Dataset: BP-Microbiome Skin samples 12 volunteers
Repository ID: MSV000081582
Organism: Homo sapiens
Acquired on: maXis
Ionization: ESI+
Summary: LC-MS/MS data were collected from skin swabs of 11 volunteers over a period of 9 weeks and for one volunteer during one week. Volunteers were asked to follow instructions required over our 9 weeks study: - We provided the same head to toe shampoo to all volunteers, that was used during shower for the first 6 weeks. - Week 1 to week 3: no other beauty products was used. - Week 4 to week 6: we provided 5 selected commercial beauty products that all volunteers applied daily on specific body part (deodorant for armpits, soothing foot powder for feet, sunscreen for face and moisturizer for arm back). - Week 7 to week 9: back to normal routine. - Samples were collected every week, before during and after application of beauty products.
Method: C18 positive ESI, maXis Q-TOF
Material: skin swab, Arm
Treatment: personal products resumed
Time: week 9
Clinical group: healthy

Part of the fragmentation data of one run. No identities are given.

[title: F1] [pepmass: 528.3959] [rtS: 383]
#m/e	int
105.874	71
113.061	79
115.074	75
156.105	75
175.120	100
232.163	71
291.207	72
379.250	75
445.317	92
479.343	81
490.312	71
498.481	86
508.329	81
520.375	71
END

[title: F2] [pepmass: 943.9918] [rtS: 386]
#m/e	int
194.143	45
265.076	43
317.173	52
339.151	55
349.190	52
453.284	52
529.077	44
531.288	47
533.250	45
619.303	52
630.384	46
721.443	43
773.325	71
943.994	100
END

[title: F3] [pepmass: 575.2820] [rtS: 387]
#m/e	int
105.071	15
105.086	7
133.087	7
217.189	6
363.078	6
397.338	6
455.331	7
457.348	7
471.316	7
496.410	8
528.341	6
572.356	6
572.403	6
575.281	100
END

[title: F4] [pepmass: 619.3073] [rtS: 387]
#m/e	int
89.062	8
92.967	9
121.102	7
161.096	12
177.112	8
217.116	9
237.078	8
238.162	7
319.182	8
379.257	8
499.370	24
555.302	9
556.839	8
619.310	100
END

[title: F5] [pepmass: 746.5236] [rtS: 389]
#m/e	int
135.115	14
169.155	14
177.106	16
227.200	100
228.199	21
329.248	16
369.315	18
570.673	17
647.504	14
649.425	14
709.469	15
731.425	15
744.529	14
746.533	39
END

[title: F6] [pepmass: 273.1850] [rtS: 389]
#m/e	int
80.947	54
141.887	5
208.219	49
212.139	37
225.129	54
227.168	35
236.206	24
239.133	56
240.148	40
254.224	42
255.170	41
256.181	86
257.148	55
273.188	100
END

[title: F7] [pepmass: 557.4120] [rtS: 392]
#m/e	int
117.091	49
118.094	40
145.099	56
173.114	76
175.134	62
185.119	43
221.136	42
231.162	46
241.173	54
252.162	42
270.189	100
310.203	41
328.733	55
447.287	52
END

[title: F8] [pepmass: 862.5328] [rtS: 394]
#m/e	int
87.042	50
89.061	63
105.068	93
133.084	95
134.091	88
221.127	58
239.138	79
293.229	51
741.470	55
763.753	59
829.663	86
848.979	58
859.563	57
862.522	100
END

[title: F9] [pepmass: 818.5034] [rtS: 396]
#m/e	int
89.061	32
133.089	35
135.083	33
178.153	39
179.104	34
239.140	64
267.151	35
302.035	36
321.180	33
387.229	36
422.874	46
708.574	47
801.477	41
818.505	100
END

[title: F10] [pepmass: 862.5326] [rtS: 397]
#m/e	int
91.077	86
133.087	89
135.082	92
209.132	100
219.053	85
347.290	80
371.239	82
398.039	83
449.154	85
503.441	78
591.252	94
691.455	100
742.444	82
860.533	94
END

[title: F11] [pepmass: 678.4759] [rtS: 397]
#m/e	int
133.088	45
140.070	46
178.129	46
206.062	37
218.095	36
246.152	38
290.159	36
291.230	37
353.175	36
365.269	34
386.234	36
587.343	36
661.455	100
678.486	86
END

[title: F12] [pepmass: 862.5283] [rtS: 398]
#m/e	int
145.104	31
218.154	31
239.145	59
331.170	37
331.257	34
338.105	33
539.129	33
729.963	37
758.170	34
759.298	31
817.506	34
859.652	43
860.526	32
862.526	100
END

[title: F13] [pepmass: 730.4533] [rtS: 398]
#m/e	int
104.996	79
181.134	74
203.105	52
239.144	54
283.172	51
344.233	50
349.201	58
447.139	57
456.876	60
664.473	56
713.420	63
716.465	71
725.866	54
730.450	100
END

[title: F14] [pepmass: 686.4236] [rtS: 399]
#m/e	int
105.076	61
133.092	53
136.089	53
177.138	44
211.115	49
347.201	44
416.058	61
490.131	57
574.269	50
669.386	60
683.433	61
683.504	50
684.506	44
686.421	100
END

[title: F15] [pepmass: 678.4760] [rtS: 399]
#m/e	int
109.066	56
167.114	58
169.098	52
181.097	57
204.089	55
275.920	64
276.148	61
305.174	92
341.203	70
410.183	54
411.098	60
495.268	61
661.607	58
678.485	100
END

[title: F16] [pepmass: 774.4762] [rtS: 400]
#m/e	int
89.062	57
133.086	87
161.096	42
193.120	45
239.160	62
329.223	41
457.220	67
499.297	43
654.383	45
682.488	62
770.588	47
770.630	45
771.470	51
774.468	100
END

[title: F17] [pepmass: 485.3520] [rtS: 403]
#m/e	int
102.068	77
124.083	51
127.110	50
133.082	63
153.125	51
231.113	57
231.177	50
243.149	53
318.208	49
384.233	81
408.808	54
468.331	58
469.319	51
476.850	100
END

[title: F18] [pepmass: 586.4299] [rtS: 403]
#m/e	int
115.077	100
174.124	53
212.150	79
223.139	50
241.165	66
281.712	50
310.207	65
328.234	66
331.211	51
357.786	69
426.290	85
569.911	61
570.408	49
578.426	70
END

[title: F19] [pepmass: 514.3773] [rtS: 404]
#m/e	int
85.100	46
134.091	43
173.074	46
177.108	52
210.137	43
217.113	51
327.197	100
394.766	57
406.781	55
417.240	47
496.399	69
505.872	86
512.414	82
514.385	54
END

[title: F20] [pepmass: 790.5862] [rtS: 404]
#m/e	int
89.059	19
133.082	20
176.100	26
177.117	22
209.138	18
227.129	19
261.120	20
335.195	19
413.253	19
473.291	19
540.233	22
599.819	26
789.016	19
790.587	100
END

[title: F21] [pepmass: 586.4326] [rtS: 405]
#m/e	int
117.092	57
144.076	64
157.121	82
173.117	100
185.113	84
241.178	64
281.179	67
290.207	58
299.214	64
328.239	79
339.236	81
357.250	81
425.303	65
569.897	63
END

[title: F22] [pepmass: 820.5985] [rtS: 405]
#m/e	int
169.191	23
175.094	23
177.111	31
242.851	23
257.250	19
267.015	20
396.098	19
447.067	21
692.522	19
734.030	19
738.363	20
803.561	24
818.416	20
820.600	100
END

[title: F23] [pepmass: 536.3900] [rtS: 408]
#m/e	int
89.060	44
133.088	49
177.115	100
221.142	59
223.153	44
318.208	36
359.314	42
364.791	35
436.785	33
527.874	80
528.396	32
528.885	59
533.367	37
536.385	91
END

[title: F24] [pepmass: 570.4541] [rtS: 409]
#m/e	int
79.004	28
89.060	29
101.096	29
116.080	28
117.091	36
173.137	28
177.122	27
191.129	34
229.141	48
303.101	28
328.232	30
345.230	29
553.432	36
570.457	100
END

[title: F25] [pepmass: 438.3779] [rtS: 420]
#m/e	int
89.058	10
127.156	6
133.085	24
177.108	6
177.127	8
195.119	14
239.149	51
240.151	10
243.152	6
359.251	8
421.352	100
422.352	20
423.357	7
438.381	23
END

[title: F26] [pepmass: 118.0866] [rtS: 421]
#m/e	int
90.043	19
118.087	100
END

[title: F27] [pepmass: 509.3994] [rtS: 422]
#m/e	int
105.072	100
106.064	48
109.099	38
125.094	40
133.087	40
146.109	40
147.103	36
175.080	53
197.124	40
227.192	36
254.906	38
328.251	44
479.256	41
507.316	50
END

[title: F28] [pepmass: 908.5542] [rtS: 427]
#m/e	int
105.069	54
106.075	55
133.084	100
177.117	75
211.136	59
225.133	60
287.154	49
321.240	47
329.188	81
373.215	50
471.233	53
523.427	64
703.494	66
906.644	69
END

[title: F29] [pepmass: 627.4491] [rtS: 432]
#m/e	int
105.039	39
105.069	60
105.098	37
133.089	100
163.074	57
269.953	41
409.127	49
427.191	39
545.407	52
559.279	71
564.847	37
609.453	37
624.891	37
625.492	42
END

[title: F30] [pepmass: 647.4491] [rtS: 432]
#m/e	int
105.070	56
133.088	90
134.095	52
173.122	62
233.171	53
244.164	52
256.170	52
366.262	54
386.273	62
389.251	100
447.295	67
505.334	66
635.967	57
638.440	90
END
